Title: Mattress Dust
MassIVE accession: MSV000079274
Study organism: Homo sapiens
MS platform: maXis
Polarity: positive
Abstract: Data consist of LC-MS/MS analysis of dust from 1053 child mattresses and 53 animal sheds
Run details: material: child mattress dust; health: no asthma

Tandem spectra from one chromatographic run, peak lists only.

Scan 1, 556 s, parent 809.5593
over 30%: 809.560. up to 10%: 427.210.

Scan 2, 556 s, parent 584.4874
over 30%: 199.134,311.295,312.297,584.487. 10 to 30%: 200.137. up to 10%: 109.102.

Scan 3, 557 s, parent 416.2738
over 30%: 414.322,416.274.

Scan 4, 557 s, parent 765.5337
over 30%: 765.534.

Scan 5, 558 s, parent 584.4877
over 30%: 199.133,311.294. 10 to 30%: 109.103,200.137,312.295,584.486.

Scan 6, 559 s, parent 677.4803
over 30%: 677.481. up to 10%: 133.084.

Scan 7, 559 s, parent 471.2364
over 30%: 471.236. 10 to 30%: 142.939,353.340. up to 10%: 227.201,228.205,255.231,256.234,354.345,391.281,469.352.

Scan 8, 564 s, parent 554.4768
over 30%: 199.133,311.294. 10 to 30%: 200.136,312.298,554.476.

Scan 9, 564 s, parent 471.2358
over 30%: 283.263,339.325,471.237. 10 to 30%: 142.938,340.327. up to 10%: 227.195,255.229,284.266,353.342,391.279.

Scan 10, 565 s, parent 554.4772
over 30%: 199.133,311.294,554.477. 10 to 30%: 312.298. up to 10%: 109.101,200.137.

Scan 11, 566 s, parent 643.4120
over 30%: 643.412. 10 to 30%: 177.111. up to 10%: 133.082,144.076,311.292.

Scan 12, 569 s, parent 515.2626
over 30%: 515.262. up to 10%: 142.940,395.310,396.316,435.309.

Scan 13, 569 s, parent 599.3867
over 30%: 599.387. up to 10%: 133.086,144.078,166.091,177.111,213.147,283.263,311.296,312.298,333.190.

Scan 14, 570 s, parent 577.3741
over 30%: 577.375. up to 10%: 133.084,144.079,166.088,333.187,377.215,398.258,419.220,569.306,575.409.

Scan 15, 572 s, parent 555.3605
over 30%: 555.360. up to 10%: 144.076,166.091,177.111,199.132,199.169,311.293,377.214,473.315,553.273.

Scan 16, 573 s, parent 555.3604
over 30%: 555.361. up to 10%: 133.085,171.138,177.114,253.214,309.279,311.295,333.187,439.341,553.270.

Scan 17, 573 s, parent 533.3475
over 30%: 533.348. 10 to 30%: 457.349. up to 10%: 133.086,144.077,166.090,177.112,289.160,333.189,377.213,525.285.

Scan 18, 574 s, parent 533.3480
over 30%: 533.347. 10 to 30%: 457.348. up to 10%: 133.088,144.077,177.112,188.102,333.189,377.215,421.233,525.289.

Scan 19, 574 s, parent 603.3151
over 30%: 603.315. up to 10%: 142.939,239.092,265.107,483.365,484.373,523.360,524.359.

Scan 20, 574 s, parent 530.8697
over 30%: 133.086,144.074,177.112,333.189. 10 to 30%: 188.101,283.262,289.160,311.296,377.215,525.287.

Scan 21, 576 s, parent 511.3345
over 30%: 511.334. up to 10%: 133.086,144.075,166.092,177.112,221.141,289.161,377.215,508.321,508.826.

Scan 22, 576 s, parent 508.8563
over 30%: 133.084,166.087,177.111,221.140,333.188,377.213,419.227,481.256. 10 to 30%: 144.077,427.300.

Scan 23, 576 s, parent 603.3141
over 30%: 603.314. up to 10%: 133.085,483.364,484.368,523.361.

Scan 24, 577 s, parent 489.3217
over 30%: 489.321. up to 10%: 133.086,144.075,177.111,333.189,367.359,368.359,377.213,481.254,486.817.

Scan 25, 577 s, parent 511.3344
over 30%: 511.334. up to 10%: 133.083,144.074,177.113,188.101,333.190,377.216.

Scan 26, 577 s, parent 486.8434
over 30%: 133.086,144.077,166.090,177.112,333.187,367.356,368.361,377.212,481.260. 10 to 30%: 289.161.

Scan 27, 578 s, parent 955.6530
over 30%: 955.653. up to 10%: 133.088,177.115,178.115,603.316,605.329,951.702,952.698,953.693.

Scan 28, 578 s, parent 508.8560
over 30%: 133.086,144.074,177.111,333.184,377.211.

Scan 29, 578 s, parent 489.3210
over 30%: 489.321. 10 to 30%: 367.356. up to 10%: 133.088,144.077,333.189,368.359,377.215,481.262,486.455,487.359.

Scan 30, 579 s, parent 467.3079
over 30%: 467.307. up to 10%: 133.085,144.076,177.114,281.246,309.279,310.280,421.234,464.297,464.802.

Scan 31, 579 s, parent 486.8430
over 30%: 367.356,368.359. up to 10%: 133.084,144.077,177.114,269.248,289.160,369.363,481.265,485.341.

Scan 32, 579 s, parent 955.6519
over 30%: 955.651. up to 10%: 782.996,855.585.

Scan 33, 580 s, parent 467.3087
over 30%: 467.309. up to 10%: 133.086,144.076,177.112,281.247,282.250,289.162,309.277,333.185,464.298.

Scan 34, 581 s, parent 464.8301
over 30%: 133.085,144.078,177.112,221.138,281.245,309.276,437.238.

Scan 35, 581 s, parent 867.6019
over 30%: 867.602. up to 10%: 133.085.

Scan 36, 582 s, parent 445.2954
over 30%: 445.295. 10 to 30%: 133.084. up to 10%: 144.074,177.112,437.234,442.286,442.778.

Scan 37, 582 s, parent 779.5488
over 30%: 779.549. up to 10%: 133.084,177.113,184.076,659.480,679.489.

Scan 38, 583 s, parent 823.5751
over 30%: 823.576. up to 10%: 823.444.

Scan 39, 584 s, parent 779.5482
over 30%: 779.549. up to 10%: 177.112,184.074,659.464.

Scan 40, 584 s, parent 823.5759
over 30%: 823.576. up to 10%: 133.086.

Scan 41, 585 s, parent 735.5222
over 30%: 735.523. 10 to 30%: 735.393.

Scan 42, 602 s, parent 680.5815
over 30%: 283.263,680.581. 10 to 30%: 281.247,284.267,305.249,309.277,323.256. up to 10%: 121.103,243.209,678.561.

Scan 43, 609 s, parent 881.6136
over 30%: 881.615. up to 10%: 133.085.

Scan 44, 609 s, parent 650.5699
over 30%: 283.263,650.569. 10 to 30%: 284.265,305.245,309.279,647.468. up to 10%: 243.212,281.246,323.256,648.471.

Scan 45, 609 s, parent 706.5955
over 30%: 309.278,323.257,706.597. 10 to 30%: 305.248,307.262,310.282. up to 10%: 149.133,184.073,311.291,704.570.

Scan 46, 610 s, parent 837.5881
over 30%: 837.588.

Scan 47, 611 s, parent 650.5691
over 30%: 283.263,650.570. 10 to 30%: 284.267,305.249,309.277,647.467,648.470. up to 10%: 261.218,279.229,297.238.

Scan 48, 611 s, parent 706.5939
over 30%: 309.277. 10 to 30%: 305.245,307.260,310.281,321.245,323.254,706.592. up to 10%: 184.073,325.268,704.579.

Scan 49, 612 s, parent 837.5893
over 30%: 837.589. up to 10%: 133.087.

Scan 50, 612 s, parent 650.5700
over 30%: 283.262,650.567. 10 to 30%: 284.264,297.243,305.247,309.279,321.244,647.466,648.474,648.556.

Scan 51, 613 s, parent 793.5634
over 30%: 793.565.

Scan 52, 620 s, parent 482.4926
over 30%: 297.279,298.282,482.491. up to 10%: 283.267.

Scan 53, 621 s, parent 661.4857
over 30%: 661.486. up to 10%: 297.278.

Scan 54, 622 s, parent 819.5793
over 30%: 819.579. up to 10%: 133.087,283.265.

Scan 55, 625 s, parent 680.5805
over 30%: 283.263,323.258,680.580. 10 to 30%: 284.265,309.278,311.293. up to 10%: 307.262,324.260,325.272,678.598.

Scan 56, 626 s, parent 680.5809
over 30%: 283.262,309.278,323.257,678.601,680.581. 10 to 30%: 284.265,307.264,311.294,325.272. up to 10%: 324.261.

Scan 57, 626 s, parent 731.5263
over 30%: 731.527. up to 10%: 729.523.

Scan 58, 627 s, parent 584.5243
over 30%: 227.200,255.232,283.262. 10 to 30%: 256.235,284.266,584.525. up to 10%: 199.169,228.203,311.294.

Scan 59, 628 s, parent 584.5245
over 30%: 227.200,255.232,283.263. 10 to 30%: 199.169,228.204,256.235,284.267,311.294,584.523. up to 10%: 312.297.

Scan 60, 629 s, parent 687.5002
over 30%: 687.500. 10 to 30%: 283.265. up to 10%: 284.267,305.248,307.259,309.276,311.301,312.295,326.277,684.614.

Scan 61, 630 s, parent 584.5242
over 30%: 199.169,227.201,255.232,283.262,311.295. 10 to 30%: 256.235,284.266,584.523. up to 10%: 228.204,312.296.

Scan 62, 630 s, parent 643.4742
over 30%: 643.476. up to 10%: 283.260,311.299.

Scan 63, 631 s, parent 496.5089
over 30%: 311.295,496.509. 10 to 30%: 312.298. up to 10%: 283.263.

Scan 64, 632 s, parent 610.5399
over 30%: 227.200,253.216,255.232,281.248,283.263,309.278,610.541. 10 to 30%: 254.219,282.250,284.266.

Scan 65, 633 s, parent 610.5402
over 30%: 253.217,255.231,281.247,283.263,610.540. 10 to 30%: 227.200,254.219,282.250,284.266,309.279.

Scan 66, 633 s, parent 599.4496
over 30%: 599.450. up to 10%: 135.044,597.391.

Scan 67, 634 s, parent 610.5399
over 30%: 253.216,255.231,281.247,283.263,610.540. 10 to 30%: 227.200,254.220,284.266,309.278. up to 10%: 256.234.

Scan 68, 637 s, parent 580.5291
over 30%: 227.200,253.215,255.232,281.247,283.262,309.278,580.528. 10 to 30%: 256.235,282.250,310.281.

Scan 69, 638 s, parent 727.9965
over 30%: 133.085,144.076,166.090,177.113,210.118,311.297,421.242.

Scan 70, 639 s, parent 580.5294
over 30%: 227.201,253.216,255.232,281.247,283.263,309.278,580.529. 10 to 30%: 254.219,256.234,284.266.

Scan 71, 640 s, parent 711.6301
over 30%: 311.294,325.272,708.463,708.963,709.464. 10 to 30%: 307.265,309.278,312.297,708.612,711.631.

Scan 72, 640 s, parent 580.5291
over 30%: 227.200,253.216,255.231,281.247,283.263,580.529. 10 to 30%: 254.220,284.266,309.279. up to 10%: 282.251.

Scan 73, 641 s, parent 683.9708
over 30%: 283.263,311.294,325.273. 10 to 30%: 144.076,177.111,284.266,297.241,326.277,680.617,681.618.

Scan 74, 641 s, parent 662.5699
over 30%: 281.248,307.263. 10 to 30%: 282.250,308.266,662.570. up to 10%: 283.261,297.278.

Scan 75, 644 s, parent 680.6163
over 30%: 307.262,311.295,680.617. 10 to 30%: 312.298,325.273. up to 10%: 263.235,283.263,308.267,309.277,678.600.

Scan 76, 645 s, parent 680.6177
over 30%: 311.295,680.618. 10 to 30%: 307.263,312.298,325.273. up to 10%: 263.237,283.263,308.267,309.278,678.602.

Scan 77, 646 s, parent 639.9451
over 30%: 133.087,144.076,177.112,253.215,255.232,256.237,281.248,283.262,309.277,311.292.

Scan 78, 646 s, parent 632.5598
over 30%: 283.263,305.247,632.560. 10 to 30%: 281.246,284.265,306.250,307.262. up to 10%: 255.231,282.251,309.276.

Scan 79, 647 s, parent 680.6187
over 30%: 311.295,680.618. 10 to 30%: 307.263,312.298,325.273. up to 10%: 263.236,308.266,309.279,323.258,678.600.

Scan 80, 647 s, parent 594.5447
over 30%: 253.215,255.232,269.247,281.247,283.262,295.263,297.279,594.545. 10 to 30%: 241.215,267.233.

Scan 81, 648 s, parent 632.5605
over 30%: 283.263,305.247,632.561. 10 to 30%: 284.267,307.261. up to 10%: 255.232,281.248,306.251,309.280.

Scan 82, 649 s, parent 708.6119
over 30%: 311.294,323.258,325.273,708.614. 10 to 30%: 309.278,312.297,324.261. up to 10%: 307.264,310.280,326.277.

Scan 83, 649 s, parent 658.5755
over 30%: 305.248,307.263,309.279,658.576. 10 to 30%: 283.263,306.252,308.268,310.283. up to 10%: 255.231,281.247.

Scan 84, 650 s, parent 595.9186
over 30%: 133.085,253.215,255.231,267.231,269.246,281.250,283.262,295.260. 10 to 30%: 144.077,309.281.

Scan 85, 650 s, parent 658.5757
over 30%: 305.248,307.261,309.277,658.576. 10 to 30%: 283.262,306.250,310.281. up to 10%: 121.101,281.247,308.266.

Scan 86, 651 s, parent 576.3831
over 30%: 576.383. 10 to 30%: 295.310. up to 10%: 133.086,144.076,166.090,177.112,282.279,283.261,377.210,421.241.

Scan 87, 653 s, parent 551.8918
over 30%: 133.085,144.076,166.090,177.111,283.266,309.279,310.281,311.294. 10 to 30%: 377.215,525.287.

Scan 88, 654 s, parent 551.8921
over 30%: 133.085,144.078,166.092,177.112,283.262,309.279,311.294. 10 to 30%: 227.198,298.344,377.209.

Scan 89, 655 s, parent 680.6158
over 30%: 311.293,325.273,680.616. 10 to 30%: 312.295,323.257,678.598. up to 10%: 283.263,309.274,324.259,326.278.

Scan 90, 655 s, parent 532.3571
over 30%: 532.356. up to 10%: 133.084,144.076,166.091,177.112,283.262,309.278,311.293,377.211,525.289.

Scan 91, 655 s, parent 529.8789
over 30%: 133.085,144.077,166.091,177.111,188.103,283.265,333.188,377.213,525.291. 10 to 30%: 221.140.

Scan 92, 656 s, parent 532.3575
over 30%: 532.358. up to 10%: 133.085,144.076,177.111,283.262,284.268,311.296,333.190,525.286.

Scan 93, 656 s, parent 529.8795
over 30%: 133.085,144.078,166.090,177.112,221.137,283.263,311.291,377.213,525.286. 10 to 30%: 284.265.

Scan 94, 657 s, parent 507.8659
over 30%: 133.085,144.075,166.090,177.112,283.264,289.163,333.188,377.211,421.238,481.263.

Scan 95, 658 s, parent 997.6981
over 30%: 997.699.

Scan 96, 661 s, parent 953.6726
over 30%: 953.672. up to 10%: 177.112.

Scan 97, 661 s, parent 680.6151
over 30%: 283.263,295.263,307.263,309.279,311.294,678.602. 10 to 30%: 281.247,297.278,310.282,680.615.

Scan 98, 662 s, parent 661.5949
over 30%: 307.263,309.279,311.294. 10 to 30%: 283.262,305.247,308.266,310.282,312.297,661.594. up to 10%: 281.247.

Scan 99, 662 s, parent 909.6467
over 30%: 909.647. up to 10%: 177.113.

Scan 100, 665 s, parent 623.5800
over 30%: 269.247,283.263,295.263,309.278,623.578. 10 to 30%: 270.253,281.247,297.277,310.279,311.292.
